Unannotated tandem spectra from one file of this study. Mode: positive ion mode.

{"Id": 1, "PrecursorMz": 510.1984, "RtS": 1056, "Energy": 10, "ms2": {"178.2296": 173, "468.0733": 52, "469.0815": 3066, "470.0860": 546, "474.0919": 162, "486.0868": 380, "487.0895": 1904, "488.0897": 302, "510.1980": 10000}}

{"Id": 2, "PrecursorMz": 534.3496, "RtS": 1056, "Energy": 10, "ms2": {"58.0183": 298, "91.8923": 497, "132.8563": 443, "136.9213": 524, "168.1223": 570, "178.2260": 813, "223.9583": 512, "237.8279": 419, "250.7217": 471, "294.0934": 445, "351.9807": 473, "446.2698": 494, "517.3221": 1758, "534.3491": 10000}}

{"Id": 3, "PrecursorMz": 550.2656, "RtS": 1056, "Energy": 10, "ms2": {"95.9440": 128, "147.0579": 193, "172.0887": 178, "237.7864": 210, "259.2651": 110, "262.0892": 108, "293.2709": 160, "300.7583": 134, "324.0672": 187, "351.4167": 184, "503.9119": 191, "504.9367": 200, "550.2654": 10000}}

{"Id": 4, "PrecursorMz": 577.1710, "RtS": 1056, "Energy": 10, "ms2": {"87.9765": 331, "165.0122": 301, "178.2280": 983, "205.2614": 346, "207.0374": 182, "222.8949": 313, "249.8860": 329, "274.8426": 371, "294.1563": 366, "307.7048": 315, "308.2401": 190, "321.3405": 362, "360.0760": 369, "401.0908": 381, "434.7921": 354, "457.1203": 582, "517.1382": 9238, "518.1403": 570, "535.1070": 411, "535.1494": 4382, "536.1098": 10000, "577.1705": 8740}}

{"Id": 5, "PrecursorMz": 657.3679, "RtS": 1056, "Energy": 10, "ms2": {"74.0119": 321, "75.0439": 279, "91.9583": 261, "109.9318": 282, "181.2356": 309, "204.0868": 357, "245.9556": 295, "268.9256": 302, "283.2024": 301, "292.9337": 312, "300.0917": 250, "321.6972": 285, "321.9410": 281, "325.7905": 298, "328.2563": 291, "376.8720": 266, "427.7417": 263, "444.7857": 298, "477.3615": 256, "551.1426": 262, "554.0062": 331, "657.3679": 10000}}

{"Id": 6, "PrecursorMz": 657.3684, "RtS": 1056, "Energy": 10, "ms2": {"61.0874": 97, "173.8186": 175, "178.2274": 412, "204.0871": 180, "204.1036": 167, "205.9665": 169, "252.7281": 181, "282.8487": 197, "330.0251": 175, "354.9816": 163, "409.4842": 233, "541.1682": 179, "564.9293": 181, "598.9127": 108, "648.8693": 192, "657.3681": 10000}}

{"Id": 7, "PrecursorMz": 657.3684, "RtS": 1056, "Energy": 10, "ms2": {"54.0319": 163, "54.9443": 120, "67.9481": 148, "86.8959": 224, "146.0310": 200, "178.2283": 545, "209.9249": 220, "249.9175": 211, "474.0183": 185, "483.1197": 212, "555.8835": 224, "618.6724": 200, "639.3660": 207, "657.3677": 10000}}

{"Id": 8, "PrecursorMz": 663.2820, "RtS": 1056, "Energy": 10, "ms2": {"63.9288": 155, "169.1290": 231, "276.8213": 220, "280.7191": 246, "313.7211": 235, "350.7260": 220, "446.2827": 241, "503.4238": 267, "507.8363": 249, "514.2425": 254, "619.6007": 286, "663.2817": 10000}}

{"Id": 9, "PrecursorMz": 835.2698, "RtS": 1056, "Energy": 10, "ms2": {"52.9827": 404, "62.0814": 227, "115.0930": 219, "188.1581": 387, "240.8969": 384, "246.0265": 361, "257.0100": 388, "288.1714": 465, "296.3369": 378, "398.1343": 402, "419.0518": 390, "437.1119": 3789, "443.1295": 537, "468.8951": 415, "483.1654": 605, "483.2052": 10000, "491.0807": 420, "606.8207": 419, "659.2373": 1019}}

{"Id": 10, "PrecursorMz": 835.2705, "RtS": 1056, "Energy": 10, "ms2": {"68.9528": 288, "141.0563": 264, "187.8150": 192, "209.8011": 255, "254.8507": 159, "258.0627": 293, "291.1603": 158, "306.1071": 278, "318.9535": 298, "437.1108": 1801, "460.1581": 430, "483.2051": 10000, "619.0881": 282, "659.2393": 735, "721.6859": 274, "756.0383": 255}}

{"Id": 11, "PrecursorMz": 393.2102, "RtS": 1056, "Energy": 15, "ms2": {"105.1012": 127, "106.1462": 143, "128.0495": 74, "145.1273": 132, "170.9653": 93, "181.9871": 133, "189.0910": 255, "217.0853": 165, "217.1258": 599, "221.1663": 94, "234.8928": 139, "235.7479": 73, "279.0299": 77, "314.1385": 153, "319.0625": 503, "334.0414": 147, "393.2090": 10000}}

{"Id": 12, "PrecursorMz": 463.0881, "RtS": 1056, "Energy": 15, "ms2": {"64.9941": 102, "85.0283": 161, "89.0650": 102, "107.0820": 103, "147.1383": 114, "221.9212": 101, "287.0555": 10000, "287.1253": 118, "302.2164": 106, "303.9642": 108, "305.0899": 112, "308.0232": 102, "337.9472": 112, "359.9792": 109, "367.3627": 106, "369.3138": 104, "444.7592": 103}}

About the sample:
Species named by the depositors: Homo sapiens
Title: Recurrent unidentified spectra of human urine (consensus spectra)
